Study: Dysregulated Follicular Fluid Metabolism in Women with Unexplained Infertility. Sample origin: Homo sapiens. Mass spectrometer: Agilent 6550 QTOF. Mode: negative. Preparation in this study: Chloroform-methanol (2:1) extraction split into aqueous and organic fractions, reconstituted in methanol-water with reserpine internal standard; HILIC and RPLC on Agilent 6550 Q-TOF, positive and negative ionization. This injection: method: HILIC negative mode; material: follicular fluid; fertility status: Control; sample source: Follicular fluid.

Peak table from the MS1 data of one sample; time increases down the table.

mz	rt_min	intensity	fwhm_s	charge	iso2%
255.231	3.37	7.6e2	97	-	-
522.974	3.37	7.5e2	14	-	-
200.918	3.37	5.1e2	17	-	-
523.058	3.37	4.8e2	13	-	-
171.020	3.37	4.5e2	39	-	-
304.913	3.37	4.0e2	29	-	-
165.900	3.37	3.9e2	22	-	-
160.976	3.37	3.8e2	12	-	-
589.004	3.37	3.6e2	8	-	-
320.853	3.37	3.3e2	10	-	-
188.862	3.39	8.4e2	29	-	-
190.891	3.39	8.0e2	29	-	-
545.037	3.39	8.0e2	12	-	-
239.904	3.39	7.8e2	41	-	-
306.076	3.39	6.1e2	17	-	-
520.981	3.39	5.0e2	5	-	-
123.901	3.39	4.4e2	35	-	-
513.971	3.39	4.0e2	8	-	-
138.866	3.40	8.9e2	20	-	-
263.841	3.40	8.1e2	20	-	-
103.039	3.40	7.1e2	20	-	-
217.848	3.40	7.1e2	12	-	-
148.948	3.40	6.7e2	32	-	-
275.875	3.40	4.0e2	13	-	-
336.883	3.40	4.0e2	17	-	-
609.114	3.40	4.0e2	12	-	-
143.865	3.42	7.4e2	37	-	-
239.900	3.42	7.1e2	34	-	-
479.002	3.42	5.2e2	12	-	-
190.926	3.42	5.0e2	16	-	-
242.943	3.42	4.8e2	19	-	-
259.016	3.42	3.8e2	20	-	-
196.894	3.42	3.3e2	19	-	-
140.918	3.42	3.0e2	18	-	-
235.924	3.45	7.0e2	9	-	-
170.988	3.45	5.9e2	25	-	-
298.981	3.45	4.1e2	19	-	-
159.981	3.45	3.6e2	9	-	-
239.067	3.48	1.0e3	13	-	-
172.890	3.48	4.9e2	13	-	-
128.032	3.50	8.7e2	17	-	-
175.956	3.50	4.4e2	9	-	-
176.041	3.50	4.4e2	8	-	-
244.897	3.50	4.0e2	13	-	-
231.870	3.50	3.9e2	22	-	-
256.776	3.50	3.2e2	11	-	-
117.933	3.50	2.8e2	10	-	-
180.973	3.53	9.7e2	45	-	-
228.848	3.55	5.1e2	14	-	-
245.113	3.55	4.9e2	12	-	-
247.041	3.55	4.4e2	13	-	-
126.882	3.55	4.2e2	15	-	-
194.904	3.55	3.8e2	22	-	-
176.936	3.57	7.4e2	54	-	-
110.942	3.57	7.0e2	25	-	-
102.951	3.57	6.1e2	28	-	-
161.925	3.57	4.9e2	14	-	-
188.893	3.57	4.2e2	21	-	-
149.045	3.57	3.4e2	9	-	-
231.867	3.58	4.6e2	15	-	-
170.893	3.60	7.3e2	31	-	-
146.899	3.60	5.0e2	9	-	-
175.959	3.60	3.8e2	11	-	-
165.839	3.62	5.2e2	29	-	-
146.902	3.62	4.5e2	30	-	-
116.995	3.62	4.2e2	13	-	-
136.912	3.63	7.4e2	28	-	-
230.842	3.63	5.8e2	14	-	-
208.866	3.63	4.3e2	18	-	-
127.002	3.63	3.4e2	8	-	-
188.053	3.63	3.3e2	10	-	-
146.938	3.66	1.0e3	54	-	-
248.908	3.66	6.0e2	29	-	-
343.992	3.66	5.7e2	34	-	-
184.946	3.66	4.9e2	16	-	-
117.934	3.66	3.9e2	21	-	-
201.882	3.66	2.2e2	10	-	-
367.121	3.68	8.0e2	16	-	-
185.876	3.68	7.8e2	13	-	-
198.856	3.68	7.2e2	49	-	-
208.912	3.68	4.7e2	13	-	-
182.898	3.68	4.0e2	18	-	-
254.989	3.68	3.6e2	13	-	-
453.076	3.68	3.5e2	18	-	-
303.131	3.73	5.9e2	14	-	-
148.950	3.73	5.6e2	35	-	-
121.029	3.73	3.5e2	10	-	-
283.265	3.75	6.5e2	11	-	-
190.925	3.77	7.4e2	7	-	-
144.904	3.77	6.5e2	31	-	-
371.906	3.77	2.4e2	7	-	-
192.889	3.78	4.2e2	14	-	-
203.067	3.80	9.0e2	20	-	-
228.850	3.80	4.6e2	17	-	-
168.949	3.80	3.7e2	16	-	-
163.940	3.80	2.7e2	13	-	-
166.918	3.82	8.6e2	12	-	-
225.048	3.82	7.7e2	12	-	-
185.053	3.82	6.8e2	14	-	-
265.847	3.82	6.5e2	16	-	-
